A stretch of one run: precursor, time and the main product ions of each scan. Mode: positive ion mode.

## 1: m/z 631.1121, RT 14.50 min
631.114|999
629.255|53
629.218|35
571.238|36
545.278|38
500.324|37
465.299|39
389.172|36
226.954|81
203.032|34

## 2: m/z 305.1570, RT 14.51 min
305.159|999
303.139|114
275.077|37
219.060|31
212.236|45
195.065|30
167.995|58
138.910|45
91.056|55
80.950|88

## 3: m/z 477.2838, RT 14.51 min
477.281|999
475.242|39
417.210|43
410.183|39
332.105|50
320.130|40
306.820|41
255.106|50
184.893|42
80.951|39

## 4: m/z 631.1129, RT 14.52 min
631.113|999
629.290|20
544.318|19
461.149|19
371.074|20
362.927|19
299.030|22
298.134|19
285.146|18
195.993|20

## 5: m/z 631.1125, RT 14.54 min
631.112|999
629.554|17
428.748|14
397.878|15
297.134|14
292.949|15
223.076|15
200.959|20
158.966|17
123.085|25

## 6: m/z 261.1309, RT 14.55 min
261.131|999
247.918|45
245.101|45
234.071|52
232.121|49
218.017|45
151.037|54
143.964|65
90.977|152
80.946|57

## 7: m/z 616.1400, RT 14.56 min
616.143|407
614.182|670
613.183|999
359.066|415
358.070|716
357.068|899
356.072|454
355.070|254
301.059|418
239.094|303

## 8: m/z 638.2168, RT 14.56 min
638.209|895
636.121|373
635.107|999
442.218|237
357.134|217
355.066|209
295.139|273
203.067|189
184.899|249
162.078|217

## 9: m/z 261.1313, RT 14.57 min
261.130|999
259.093|78
243.880|90
233.906|92
205.043|74
188.999|80
147.114|80
146.062|82
118.975|103
90.977|219

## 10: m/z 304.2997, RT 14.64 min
304.302|999
302.306|161
238.913|33
218.195|37
212.241|117
167.994|64
155.077|34
131.889|33
91.056|152
90.976|54

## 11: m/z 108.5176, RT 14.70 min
107.014|333
106.015|663
100.015|54
98.012|365
97.010|999
93.954|69
91.009|69
88.005|410
79.000|119
75.945|67

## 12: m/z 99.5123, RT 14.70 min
98.007|158
97.010|999
89.002|67
88.005|365
78.999|90

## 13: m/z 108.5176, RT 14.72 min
107.016|261
106.015|647
100.014|44
98.012|428
97.010|999
96.012|45
89.005|117
88.005|477
79.000|134
75.945|38

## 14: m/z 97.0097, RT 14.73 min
97.009|999
88.004|677
87.962|107
87.006|110
85.004|47
84.947|118
79.001|91
77.921|61
76.934|135

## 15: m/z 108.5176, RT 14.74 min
106.015|547
105.017|55
100.011|105
98.013|999
97.010|757
96.010|137
88.005|368
87.004|269
78.000|58
75.945|45

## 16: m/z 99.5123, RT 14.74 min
98.007|189
97.010|999
89.002|70
88.004|450
87.005|35
83.997|31
78.999|98

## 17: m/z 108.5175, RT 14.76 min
106.015|559
105.017|63
100.012|86
98.013|999
97.009|479
96.009|423
95.011|118
88.005|199
87.004|413
86.007|112

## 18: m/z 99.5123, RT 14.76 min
98.007|221
97.009|999
96.010|73
89.002|100
88.004|499
87.004|122
83.996|32
78.999|85

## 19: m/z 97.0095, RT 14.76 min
97.010|639
95.012|628
94.013|110
88.004|112
87.004|999
86.006|304
85.006|165
77.998|135
77.942|84
74.997|53

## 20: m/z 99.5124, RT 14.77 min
98.007|190
97.009|999
96.009|355
89.002|78
88.004|420
87.004|367
78.999|48
77.999|35

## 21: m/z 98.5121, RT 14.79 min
97.010|339
96.009|985
95.011|39
88.023|33
88.004|165
87.004|999
86.007|46
77.999|143

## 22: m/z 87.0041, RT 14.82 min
87.004|999
84.937|67
78.998|80
76.015|76

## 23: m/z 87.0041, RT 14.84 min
87.004|999
78.000|264

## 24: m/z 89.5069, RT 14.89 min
87.004|999
86.006|36
77.999|122

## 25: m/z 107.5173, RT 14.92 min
105.038|159
104.022|159
97.031|178
97.012|127
96.011|269
95.012|300
88.931|788
87.004|999
86.007|432
77.000|226

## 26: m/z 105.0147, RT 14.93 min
99.027|519
96.010|145
93.012|120
92.998|149
91.013|174
90.020|999
87.006|291
86.937|381
84.962|131
81.013|240

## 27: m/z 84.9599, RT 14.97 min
84.960|999
82.996|87
81.960|37
81.938|78
77.997|281

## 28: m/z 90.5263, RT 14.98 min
89.022|50
88.023|453
87.005|999
86.007|54
81.014|32
80.017|33
79.018|237
78.000|88

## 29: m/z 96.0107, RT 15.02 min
96.009|835
94.012|77
90.949|102
88.018|69
87.004|999
86.006|500
82.997|79
81.938|132
77.998|242
77.003|179

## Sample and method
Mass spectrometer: maXis 4G
Run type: blank
Title: Nobel twin study blood plasma
